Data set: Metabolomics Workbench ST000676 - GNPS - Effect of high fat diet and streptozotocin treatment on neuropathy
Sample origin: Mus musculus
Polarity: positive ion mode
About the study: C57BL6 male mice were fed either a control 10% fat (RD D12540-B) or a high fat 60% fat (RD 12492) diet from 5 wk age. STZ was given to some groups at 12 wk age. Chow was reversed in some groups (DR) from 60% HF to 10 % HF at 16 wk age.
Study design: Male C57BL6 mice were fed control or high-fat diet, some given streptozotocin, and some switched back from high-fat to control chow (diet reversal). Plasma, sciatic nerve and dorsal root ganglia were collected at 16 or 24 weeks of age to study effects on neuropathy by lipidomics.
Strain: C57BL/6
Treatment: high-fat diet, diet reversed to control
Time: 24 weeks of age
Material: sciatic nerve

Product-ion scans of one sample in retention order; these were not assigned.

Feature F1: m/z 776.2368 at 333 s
#m/z | RelativeIntensity
184.0709 | 4
207.0391 | 2
223.0688 | 3
267.0041 | 7
281.0496 | 9
297.0865 | 6
341.0123 | 13
341.0385 | 2
355.0672 | 25
371.1023 | 25
384.3813 | 5
385.2728 | 2
385.3943 | 8
385.4142 | 2
386.3992 | 2
389.1167 | 2
419.2660 | 3
429.0956 | 22
445.1160 | 19
445.1427 | 4
498.4323 | 2
503.1144 | 9
571.4787 | 3
591.5248 | 17
591.5598 | 3
593.4512 | 41
603.5417 | 6
661.6010 | 3
717.4421 | 32
717.4691 | 15
741.1981 | 15
776.2331 | 100

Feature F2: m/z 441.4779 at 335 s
#m/z | RelativeIntensity
59.0638 | 7
88.1124 | 97
102.0890 | 1
102.1247 | 2
102.1303 | 5
129.0557 | 3
284.2891 | 2
285.2888 | 2
285.3324 | 2
296.2982 | 2
297.3311 | 2
340.3547 | 38
354.3723 | 25
381.2265 | 4
383.3149 | 6
383.3495 | 4
383.4104 | 16
423.3767 | 5
423.4039 | 12
424.4194 | 1
424.4389 | 2
441.4823 | 100

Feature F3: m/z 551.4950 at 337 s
#m/z | RelativeIntensity
95.0887 | 4
140.1469 | 19
197.0829 | 22
439.1994 | 100
469.3335 | 43
469.3441 | 26
495.2401 | 9
495.2591 | 27
495.2819 | 27
516.3356 | 9

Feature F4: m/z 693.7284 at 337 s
#m/z | RelativeIntensity
184.0724 | 69
185.0814 | 12
282.2801 | 8
284.2849 | 3
301.1395 | 6
302.1484 | 4
303.1593 | 5
312.3605 | 16
326.3765 | 3
340.3602 | 5
340.3925 | 3
354.3739 | 100
354.4130 | 2
368.3547 | 4
382.4096 | 11
413.2646 | 12
415.2674 | 7
415.3169 | 4
550.4935 | 15
578.5299 | 27
579.5231 | 3

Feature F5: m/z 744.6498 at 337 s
#m/z | RelativeIntensity
149.0218 | 12
167.0295 | 2
184.0712 | 1
279.1659 | 2
298.3480 | 23
308.2810 | 3
308.2989 | 7
311.2641 | 2
326.3753 | 6
339.2885 | 7
352.3545 | 1
352.3870 | 3
353.2539 | 3
354.3755 | 100
354.4126 | 11
383.2581 | 1
391.2840 | 7
391.3040 | 5
448.3506 | 2
449.3532 | 4
495.3977 | 3
495.4073 | 2
601.5045 | 8
603.5239 | 4
629.5421 | 3
629.5685 | 2
685.5247 | 4
726.5037 | 3
726.5893 | 8

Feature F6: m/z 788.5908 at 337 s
#m/z | RelativeIntensity
184.0731 | 21
312.3653 | 1
529.5286 | 2
599.4982 | 2
601.5137 | 2
601.5330 | 4
602.5257 | 9
602.5658 | 2
603.5300 | 81
647.4973 | 2
647.5264 | 1
708.5911 | 3
730.5443 | 100
771.6364 | 2

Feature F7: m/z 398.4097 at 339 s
#m/z | RelativeIntensity
59.0619 | 100
59.0676 | 42
147.1145 | 5
310.3516 | 60
310.3727 | 20
340.3515 | 67
380.3919 | 30
380.4139 | 15
380.4373 | 22
381.3657 | 37
381.3808 | 15

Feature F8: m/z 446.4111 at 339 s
#m/z | RelativeIntensity
59.0625 | 70
121.0958 | 24
149.0637 | 15
185.1199 | 32
186.1124 | 11
186.1259 | 11
187.1183 | 37
282.3075 | 48
296.3353 | 19
324.3273 | 22
343.2123 | 10
405.3147 | 25
411.3161 | 11
428.3852 | 100
429.3840 | 100

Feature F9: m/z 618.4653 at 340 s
#m/z | RelativeIntensity
88.1129 | 21
475.3015 | 1
562.4053 | 13
616.5020 | 1
618.4667 | 100

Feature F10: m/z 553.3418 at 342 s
#m/z | RelativeIntensity
102.1266 | 3
263.2074 | 2
298.3503 | 9
313.1793 | 18
313.2728 | 4
441.2137 | 5
477.2306 | 1
497.2800 | 100
553.3446 | 11

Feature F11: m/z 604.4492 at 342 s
#m/z | RelativeIntensity
74.0973 | 9
298.3468 | 10
326.3427 | 100
326.3761 | 97
548.3812 | 7
548.4048 | 7
587.4753 | 10
587.5215 | 1
604.4485 | 68

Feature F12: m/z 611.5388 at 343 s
#m/z | RelativeIntensity
298.3480 | 10
299.3506 | 10
387.1082 | 1
443.1846 | 3
499.2314 | 1
499.2463 | 6
555.3031 | 3
558.5192 | 1
594.4495 | 1
594.4820 | 1
609.5917 | 1
611.5409 | 100

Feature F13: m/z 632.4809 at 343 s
#m/z | RelativeIntensity
102.1300 | 12
279.1614 | 3
298.3497 | 23
299.3494 | 18
353.3045 | 1
354.3655 | 3
354.4109 | 100
576.4137 | 2
576.4396 | 1
632.4877 | 65

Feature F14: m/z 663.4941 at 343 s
#m/z | RelativeIntensity
298.3483 | 100
299.3486 | 3
312.3571 | 10
439.2234 | 4
495.2512 | 6
495.2626 | 8
495.2725 | 15
495.4359 | 8
551.3179 | 19
551.3623 | 13
607.3998 | 14

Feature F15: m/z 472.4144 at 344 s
#m/z | RelativeIntensity
58.0687 | 1
81.0753 | 1
83.0880 | 2
101.0554 | 1
111.0445 | 1
129.0557 | 2
205.1286 | 1
282.3175 | 24
298.3407 | 2
324.3246 | 10
413.2630 | 2
426.3578 | 1
428.3953 | 2
436.4188 | 2
437.4000 | 13
454.4530 | 2
455.3217 | 2
455.3480 | 1
455.3999 | 12
455.4271 | 4
472.4209 | 100

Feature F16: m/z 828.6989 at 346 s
#m/z | RelativeIntensity
298.3476 | 100
551.5051 | 1
645.4723 | 1
769.4736 | 2

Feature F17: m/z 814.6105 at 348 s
#m/z | RelativeIntensity
184.0721 | 10
577.5170 | 2
628.5496 | 2
629.5438 | 11
672.5166 | 2
673.5098 | 15
754.1584 | 1
756.5526 | 100

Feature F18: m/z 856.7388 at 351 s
#m/z | RelativeIntensity
184.0732 | 63
298.3475 | 100
562.5383 | 3
578.5389 | 6
579.5311 | 14
759.6404 | 5
776.6046 | 4
839.5740 | 3
853.8482 | 4
856.7325 | 98

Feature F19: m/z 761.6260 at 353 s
#m/z | RelativeIntensity
184.0736 | 31
185.0762 | 2
298.3462 | 1
299.3535 | 1
446.3700 | 1
576.5092 | 3
577.5236 | 2
620.5428 | 2
685.5676 | 1
703.5780 | 100

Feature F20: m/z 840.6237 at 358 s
#m/z | RelativeIntensity
184.0736 | 10
341.3078 | 1
563.5471 | 2
577.5189 | 1
627.5359 | 2
651.5356 | 32
652.5349 | 1
653.5454 | 15
654.5557 | 19
655.5566 | 100
697.5156 | 2
698.5233 | 3
699.5256 | 25
782.5726 | 71
823.5586 | 5
837.8989 | 2

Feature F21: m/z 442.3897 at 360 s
#m/z | RelativeIntensity
55.0544 | 1
59.0614 | 1
73.0661 | 1
128.1062 | 1
142.1223 | 4
280.3054 | 9
282.3042 | 1
282.3215 | 2
298.3017 | 1
298.3194 | 3
310.3385 | 2
327.2879 | 1
338.3756 | 2
366.3758 | 35
386.4244 | 1
407.2494 | 1
407.2719 | 5
424.4505 | 22
425.3883 | 12
425.4265 | 1
442.3901 | 100

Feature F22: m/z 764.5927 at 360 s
#m/z | RelativeIntensity
184.0729 | 5
330.2797 | 1
337.2741 | 10
578.5233 | 1
579.5267 | 6
623.5046 | 100
706.5408 | 26

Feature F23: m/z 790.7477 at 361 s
#m/z | RelativeIntensity
184.0722 | 5
369.3513 | 5
404.3865 | 3
603.5341 | 15
604.5391 | 21
605.5417 | 100
649.5148 | 6
732.5546 | 28

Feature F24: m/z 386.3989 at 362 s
#m/z | RelativeIntensity
55.0571 | 1
58.0681 | 1
85.0660 | 1
147.1158 | 1
273.2521 | 1
282.3162 | 14
283.3318 | 1
284.3332 | 23
293.1736 | 1
295.2005 | 1
296.3312 | 1
298.3164 | 1
300.3289 | 20
338.3780 | 1
367.2325 | 1
368.3908 | 36
369.3502 | 7
369.3996 | 1
386.4009 | 100

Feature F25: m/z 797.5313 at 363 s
#m/z | RelativeIntensity
184.0733 | 8
185.0696 | 1
185.0811 | 1
195.0026 | 8
390.2981 | 2
437.2500 | 2
603.5314 | 3
603.5574 | 4
612.5194 | 9
612.5735 | 6
654.5649 | 5
678.4831 | 3
702.2524 | 5
738.5557 | 3
780.5894 | 5
794.9838 | 1
797.5321 | 100

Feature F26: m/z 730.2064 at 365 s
#m/z | RelativeIntensity
86.0990 | 3
124.9982 | 4
184.0733 | 100
185.0775 | 9
670.4265 | 3
705.6099 | 1
711.5714 | 3
727.2570 | 3
727.5577 | 2
727.5818 | 3

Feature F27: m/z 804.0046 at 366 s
#m/z | RelativeIntensity
184.0722 | 73
301.1337 | 9
413.2644 | 100
414.2537 | 16
599.5127 | 25
603.5335 | 6
604.5362 | 66
618.5377 | 32
618.5868 | 26
745.4822 | 47
745.5479 | 7
804.0114 | 15

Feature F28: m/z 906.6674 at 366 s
#m/z | RelativeIntensity
629.5513 | 100
732.5561 | 4
806.5729 | 3
889.5803 | 16

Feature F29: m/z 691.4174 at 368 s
#m/z | RelativeIntensity
184.0707 | 4
185.0701 | 1
266.2611 | 2
298.3456 | 5
300.3536 | 2
301.1421 | 36
412.4182 | 1
413.2667 | 100
549.4899 | 12
550.4915 | 74
576.5051 | 24
674.4777 | 1
691.4173 | 30

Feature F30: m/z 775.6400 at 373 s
#m/z | RelativeIntensity
184.0732 | 20
340.2907 | 2
341.2977 | 1
386.2771 | 2
387.2826 | 2
388.2803 | 1
390.2723 | 1
589.5526 | 2
590.5602 | 32
591.5284 | 3
595.5944 | 1
603.5453 | 1
613.5943 | 3
634.5341 | 1
699.5981 | 1
717.5894 | 100
775.6381 | 23
